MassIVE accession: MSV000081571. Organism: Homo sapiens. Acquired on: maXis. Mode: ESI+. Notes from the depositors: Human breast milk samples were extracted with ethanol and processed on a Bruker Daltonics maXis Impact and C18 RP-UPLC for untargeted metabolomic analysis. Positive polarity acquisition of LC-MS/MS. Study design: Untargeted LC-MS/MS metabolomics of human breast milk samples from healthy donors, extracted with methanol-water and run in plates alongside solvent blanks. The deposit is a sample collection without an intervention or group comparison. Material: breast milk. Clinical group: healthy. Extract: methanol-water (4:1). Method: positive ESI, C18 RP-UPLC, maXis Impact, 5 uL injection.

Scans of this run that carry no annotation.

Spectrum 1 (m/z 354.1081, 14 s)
97.0272 13
119.0242 9
145.0473 12
161.0314 24
163.0439 12
167.0182 11
174.0440 30
175.0454 10
179.0194 21
183.0427 10
185.0326 17
186.0317 13
187.0233 9
187.0427 12
189.0443 11
203.0438 28
216.0374 12
221.0495 19
227.0393 18
245.0499 100
246.0508 31
247.0557 12
257.0444 11
263.0604 36
287.0592 10
305.0728 34
306.0725 20
347.0747 10

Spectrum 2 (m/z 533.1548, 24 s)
170.0349 2
173.0265 2
182.0323 15
191.0385 38
192.0393 2
200.0440 24
209.0541 3
236.0554 3
242.0549 2
251.0631 4
261.0268 7
263.0606 28
272.0650 46
273.0645 2
279.0379 12
281.0696 23
321.0497 15
323.0824 3
332.0854 5
344.0847 14
353.0900 46
354.0910 4
355.0891 2
362.0958 100
363.0614 4
363.0950 6
381.0669 4
382.0761 2

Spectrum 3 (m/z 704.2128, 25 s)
145.0493 4
163.0597 12
272.0651 2
325.1131 5
353.0906 4
362.0964 28
365.1052 100
366.1092 6

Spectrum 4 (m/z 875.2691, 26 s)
353.0932 6
362.0962 100
363.0981 9
364.0949 2
533.1541 11
533.6572 4

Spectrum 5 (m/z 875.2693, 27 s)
353.0904 4
362.0965 100
363.1005 9
533.1543 13
533.6528 5
534.1627 2

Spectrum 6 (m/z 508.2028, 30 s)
103.0545 3
120.0804 100
121.0832 15
127.0367 3
131.0475 4
145.0481 5
149.0584 5
163.0621 3
166.0860 79
167.0880 7
203.0534 2
279.0402 2
365.1053 5

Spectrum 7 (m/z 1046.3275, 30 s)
163.0603 7
325.1165 7
343.1212 6
362.0964 100
363.0969 8
365.1071 24
366.1073 2
366.1371 4
533.1556 43
533.6563 19
534.1565 5
534.6530 4

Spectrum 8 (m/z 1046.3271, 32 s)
163.0601 3
325.1094 7
343.1200 4
362.0967 100
363.0999 10
364.0987 4
365.1063 21
366.1411 3
533.1548 42
533.6554 15
534.1540 7

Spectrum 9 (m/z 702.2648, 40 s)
91.0419 2
127.0389 2
129.1035 3
145.0482 15
163.0606 37
173.0358 2
181.0720 3
191.0389 2
200.0417 2
240.1375 4
241.1423 3
242.0468 3
263.0590 6
272.0643 7
273.0212 2
281.0746 8
321.0509 6
325.1126 10
343.1248 6
344.0914 3
353.0883 13
354.0930 2
357.2108 14
362.0972 100
363.0993 7
365.1061 32
533.1547 2

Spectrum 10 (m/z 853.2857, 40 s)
96.0447 3
126.0529 3
138.0543 13
163.0635 3
168.0683 9
169.0784 3
171.0289 4
186.0800 7
189.0201 3
204.0855 17
237.0379 3
279.0351 4
321.0733 4
345.0857 3
362.0842 3
365.1029 17
366.1021 5
366.1393 10
374.9883 3
381.0683 3
430.4663 3
436.0370 3
449.0111 4
489.5533 3
511.1624 100
512.1708 16
513.1795 4
602.5488 3

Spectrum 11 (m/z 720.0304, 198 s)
102.0578 19
129.1030 22
157.1086 29
181.0984 17
183.1482 100
199.0736 31
211.1440 35
217.0830 21
227.1010 22
254.1613 17
272.1323 31
340.1910 17
382.2555 19
431.3026 20
575.9215 46
576.2593 28
576.6033 21
588.3459 24
588.6723 19
591.2678 30
649.7023 26
692.3829 19
692.7220 43
693.0553 38
693.7996 29
694.2952 19
715.3784 18

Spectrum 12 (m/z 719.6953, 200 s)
115.0858 18
156.0785 56
157.1090 26
183.1490 100
185.0905 25
199.0709 19
211.1462 45
215.1378 50
217.0833 19
243.1308 22
272.1341 26
339.2419 16
356.1449 16
365.2333 18
382.2574 22
477.2292 15
575.9234 28
576.5950 22
588.6791 19
591.2648 21
592.2695 17
642.3068 19
683.3880 27
692.7200 22
693.7915 17

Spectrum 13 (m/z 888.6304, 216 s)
103.0554 6
116.0713 7
120.0819 15
183.1487 24
184.1516 11
186.0761 7
189.1293 10
191.1178 11
197.1266 8
211.1453 19
212.1466 10
219.1180 9
231.1077 6
240.1327 6
258.1440 7
286.1741 100
287.1808 14
357.2782 7
371.1927 7
385.2388 7
514.9296 6
655.8273 6
745.5875 7
755.7446 7
763.6749 6
781.9891 6
806.6034 7
812.7603 8

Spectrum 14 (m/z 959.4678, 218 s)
143.1163 2
171.1130 5
183.1499 21
189.0920 4
189.1240 10
211.1434 20
212.1472 3
286.1756 100
287.1783 18
288.1806 4
302.1674 3
385.2444 8
632.3452 2
680.3204 3
715.9884 3
729.3513 3
801.3936 2
858.3914 9
858.6490 4
858.8881 4
858.9409 4
859.3903 4
888.1736 3
888.6663 3

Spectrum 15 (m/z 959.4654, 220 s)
87.1037 4
183.1497 28
184.1587 5
189.1199 6
198.0100 6
211.1427 24
212.1458 7
286.1758 100
287.1863 18
288.1795 7
356.1933 4
385.2384 6
442.1775 4
495.7600 4
632.3160 5
716.3338 4
729.3431 4
787.8647 7
823.3911 4
826.1555 5
830.6254 10
850.3549 5
858.9042 11
859.1720 5
874.4000 5
887.9362 8
888.1423 5
955.9420 4

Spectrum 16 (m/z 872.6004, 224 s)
84.0459 4
86.0951 8
102.0545 8
129.1000 8
130.1019 6
157.1329 54
183.1472 34
185.1276 13
189.1237 9
211.1444 33
226.0766 6
227.0711 6
228.1722 5
240.1322 6
244.0928 10
286.1779 100
287.1778 20
313.1837 10
385.2407 9
500.7685 5
522.2640 4
610.3291 4
639.2683 5
687.3047 6
714.4122 6
785.8991 8
858.4223 5
858.9169 5

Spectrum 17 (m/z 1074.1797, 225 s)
86.0973 3
129.0716 3
183.1483 20
189.1227 4
211.1464 23
244.1015 5
286.1763 100
287.1810 23
289.1786 4
385.2464 9
401.2289 3
430.1711 3
470.1996 3
542.7559 3
771.7396 3
807.4533 4
812.6779 4
845.7126 3
868.7394 4
887.7553 4
902.4188 3
909.0698 4
910.8984 3
978.7661 3
979.1132 6
979.4659 3
980.4547 3
1058.4900 4

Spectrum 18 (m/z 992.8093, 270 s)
136.0766 26
169.1343 46
183.1485 56
197.1294 100
205.1189 51
211.1439 29
230.1109 26
243.1094 27
252.1091 26
280.1664 48
282.1809 30
298.1739 44
325.1862 62
365.2117 34
372.1460 24
396.2264 49
408.2221 34
426.2347 46
470.2758 26
495.2922 26
572.3298 50
603.3439 33
608.3745 36
622.3982 27
721.4601 57
729.4060 36
730.4186 27
862.4796 51

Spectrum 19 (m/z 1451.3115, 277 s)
164.1062 23
183.1458 15
226.1198 10
263.1782 19
277.1903 81
278.1900 15
305.1863 100
306.1879 13
313.2132 9
341.2041 14
354.1833 12
433.2850 13
453.2469 15
501.3051 15
515.3250 66
516.3240 13
552.3145 15
666.3541 12
1436.7810 11
1436.8308 13
1437.0470 35
1437.3020 58
1437.5579 67
1437.8025 50
1438.0597 64
1438.3485 13
1438.5469 11
1439.0645 11

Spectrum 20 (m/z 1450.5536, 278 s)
164.1067 29
165.1059 8
200.1270 12
218.1418 8
277.1903 100
278.1931 11
291.1819 8
305.1845 98
306.1919 21
310.2182 8
341.2124 14
354.1824 14
402.2383 9
453.2514 7
515.3191 46
516.3244 19
552.3185 7
666.3470 11
1143.6520 9
1436.8136 11
1437.0463 35
1437.3118 47
1437.5623 55
1437.8007 56
1438.0507 30
1438.2981 19
1438.5459 11
1438.8120 10

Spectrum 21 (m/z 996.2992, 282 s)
169.1329 29
183.1489 62
197.1282 20
198.1260 39
200.1360 20
211.1452 45
217.1342 45
226.1198 100
229.1197 20
233.1279 25
245.1284 29
268.1616 33
282.1805 35
318.1481 26
324.2314 20
339.2394 22
340.1622 35
344.1959 32
354.1824 31
410.2387 41
422.2414 21
453.2444 20
465.2110 22
473.2366 42
566.3292 22
578.2949 39
776.4614 20
889.5447 22

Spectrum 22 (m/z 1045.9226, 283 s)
136.0752 26
169.0964 25
169.1335 28
183.1494 35
198.1253 23
211.1433 57
217.1339 26
226.1179 100
233.1281 21
245.1311 24
261.1225 21
268.1655 45
318.1442 21
340.1619 38
344.1958 19
367.2342 29
410.2391 57
453.2451 41
465.2105 25
473.2393 48
480.3181 22
566.3274 31
578.3015 22
621.8598 18
677.4007 31
692.0433 18
1037.5530 24
1038.0460 28

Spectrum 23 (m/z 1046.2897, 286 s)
136.0750 62
159.0921 29
169.1333 36
183.1481 34
188.0676 30
197.1264 30
198.1239 20
211.1434 35
217.1349 46
226.1183 100
233.1263 49
243.1141 19
245.1292 34
261.1221 31
268.1723 25
315.1414 26
318.1453 25
332.1645 26
339.1998 29
340.1649 37
411.2373 32
453.2447 28
473.2355 20
566.3237 25
599.3052 19
761.3709 21
1037.5569 22
1038.0499 26

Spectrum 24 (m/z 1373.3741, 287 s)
169.0957 51
183.1479 35
198.1240 23
211.1422 49
226.1178 57
268.1657 55
282.1797 37
340.1626 40
367.2369 39
410.2386 49
411.2403 23
453.2450 32
465.2159 25
480.3196 40
566.3260 34
578.2941 30
677.3880 23
874.8020 23
973.4985 33
973.9954 29
974.4925 22
1071.5532 81
1072.0559 100
1072.5695 46
1073.0629 32
1311.2047 32
1311.7079 23
1312.2137 26

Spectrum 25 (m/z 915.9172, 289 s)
136.0752 24
169.0949 14
183.1510 45
198.1218 17
211.1433 51
217.1332 14
226.1185 100
227.1053 15
227.1215 13
233.1273 14
245.1268 26
261.1214 16
268.1682 18
282.1808 16
324.2246 12
340.1713 18
367.2322 15
410.2370 36
425.2557 13
437.2190 15
452.2187 12
453.2472 14
473.2402 15
550.3015 15
566.3262 17
776.4619 12
889.5438 17
890.0745 13

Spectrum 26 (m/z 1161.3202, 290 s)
169.0979 19
183.1493 48
198.1241 19
211.1447 54
217.1347 26
226.1186 100
233.1295 27
245.1293 21
268.1658 35
315.2016 38
318.1448 20
340.1608 40
344.1975 18
367.2350 23
410.2374 56
436.2561 20
437.2211 21
453.2450 32
465.2119 24
473.2379 36
566.3301 27
578.3000 21
619.8262 33
620.3261 26
677.3963 21
776.4668 19
889.5475 28
1013.5387 18

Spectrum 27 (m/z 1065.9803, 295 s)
136.0737 36
183.1488 47
198.1246 44
211.1434 56
217.1375 27
226.1187 100
233.1283 30
245.1281 47
268.1644 34
324.2260 21
340.1622 33
367.2351 58
410.2410 55
411.2505 18
436.2567 21
445.2455 21
453.2415 26
473.2379 30
578.2959 20
584.3016 28
600.2726 19
677.3998 20
678.3884 18
682.3657 23
776.4609 28
889.5513 28
924.4495 22
1030.5199 19

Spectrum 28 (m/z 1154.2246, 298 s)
169.1332 21
183.1479 54
198.1232 20
211.1434 38
226.1183 100
245.1270 19
257.1270 13
268.1652 15
323.1708 33
327.1667 15
339.2032 13
340.1636 14
354.1787 15
436.2528 35
448.2265 15
452.2834 15
453.2461 18
470.2419 17
473.2375 17
507.2225 13
511.2856 29
533.3047 13
624.3724 25
776.4566 13
862.4667 12
1059.6128 22
1143.6614 15
1144.6343 13

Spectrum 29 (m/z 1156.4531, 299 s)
110.0698 17
138.0543 11
183.1486 38
198.1242 22
211.1436 51
226.1172 100
226.1526 11
227.1209 12
257.1223 20
323.1706 31
327.1654 16
339.1997 25
341.1878 13
410.2385 11
436.2538 50
437.2599 12
453.2475 11
470.2455 14
473.2391 11
507.2224 11
511.2908 20
578.2928 11
598.3024 25
624.3694 28
625.3757 11
697.3619 15
946.5334 13
1059.6210 13

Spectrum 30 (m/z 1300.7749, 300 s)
169.0988 11
183.1481 30
198.1261 12
211.1438 38
226.1182 100
227.1193 11
228.1342 11
233.1263 11
245.1305 12
323.1704 28
324.2281 11
339.2018 11
354.1772 12
367.2370 14
410.2402 14
436.2556 39
437.2568 14
440.2485 11
448.2320 12
453.2430 12
470.2386 11
507.2212 13
511.2884 11
598.3117 12
624.3713 21
1059.6162 17
1143.6259 11
1144.6531 12
